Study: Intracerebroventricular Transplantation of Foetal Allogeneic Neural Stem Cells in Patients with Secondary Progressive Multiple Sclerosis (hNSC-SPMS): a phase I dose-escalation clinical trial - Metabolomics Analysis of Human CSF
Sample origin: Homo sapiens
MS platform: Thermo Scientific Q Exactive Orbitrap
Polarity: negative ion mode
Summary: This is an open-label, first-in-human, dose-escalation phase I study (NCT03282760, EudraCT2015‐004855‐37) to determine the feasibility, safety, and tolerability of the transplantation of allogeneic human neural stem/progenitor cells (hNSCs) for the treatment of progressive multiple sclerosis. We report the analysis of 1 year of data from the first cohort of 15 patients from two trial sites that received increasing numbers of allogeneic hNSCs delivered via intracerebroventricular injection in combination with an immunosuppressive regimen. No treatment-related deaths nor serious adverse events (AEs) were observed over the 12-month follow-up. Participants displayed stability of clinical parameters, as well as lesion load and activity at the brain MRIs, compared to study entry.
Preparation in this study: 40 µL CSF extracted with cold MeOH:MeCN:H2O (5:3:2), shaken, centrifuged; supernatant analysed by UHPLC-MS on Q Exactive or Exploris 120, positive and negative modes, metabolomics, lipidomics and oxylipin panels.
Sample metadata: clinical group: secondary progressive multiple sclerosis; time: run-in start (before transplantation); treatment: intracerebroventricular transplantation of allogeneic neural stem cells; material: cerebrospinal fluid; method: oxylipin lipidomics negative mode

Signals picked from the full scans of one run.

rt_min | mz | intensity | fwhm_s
0.33 | 171.9332 | 2.0e4 | 5
0.34 | 201.1129 | 2.4e4 | 18
0.34 | 299.9795 | 2.2e4 | 5
0.34 | 213.1131 | 2.2e4 | 4
0.34 | 256.1205 | 2.1e4 | 4
0.35 | 218.1045 | 2.9e4 | 14
0.35 | 246.9421 | 2.4e4 | 22
0.36 | 173.0462 | 7.0e4 | 11
0.36 | 233.1044 | 6.2e4 | 28
0.36 | 137.0458 | 4.4e4 | 12
0.36 | 259.9991 | 2.5e4 | 10
0.36 | 131.0432 | 2.5e4 | 10
0.36 | 205.9625 | 2.0e4 | 6
0.37 | 219.0885 | 5.7e4 | 13
0.37 | 163.0506 | 3.7e4 | 16
0.37 | 183.0669 | 3.6e4 | 16
0.37 | 117.0447 | 2.9e4 | 25
0.37 | 251.1152 | 2.8e4 | 20
0.37 | 274.1315 | 2.7e4 | 12
0.37 | 162.0777 | 2.6e4 | 9
0.37 | 240.0892 | 2.5e4 | 6
0.37 | 263.1154 | 2.2e4 | 12
0.37 | 120.0192 | 4.6e4 | 11
0.37 | 135.0666 | 3.0e4 | 28
0.37 | 195.0883 | 3.0e4 | 18
0.37 | 216.8534 | 2.7e4 | 15
0.37 | 200.0574 | 2.4e4 | 6
0.37 | 201.0878 | 2.0e4 | 5
0.38 | 119.0239 | 1.0e5 | 12
0.38 | 204.0776 | 3.8e4 | 31
0.38 | 213.0778 | 3.6e4 | 13
0.38 | 242.1047 | 3.2e4 | 12
0.38 | 218.0681 | 2.7e4 | 7
0.38 | 160.0617 | 2.7e4 | 10
0.38 | 135.0384 | 2.3e4 | 3
0.38 | 225.0890 | 2.3e4 | 6
0.38 | 258.1000 | 2.2e4 | 5
0.38 | 184.0723 | 2.1e4 | 10
0.38 | 257.1156 | 2.0e4 | 5
0.39 | 160.0508 | 1.2e5 | 11
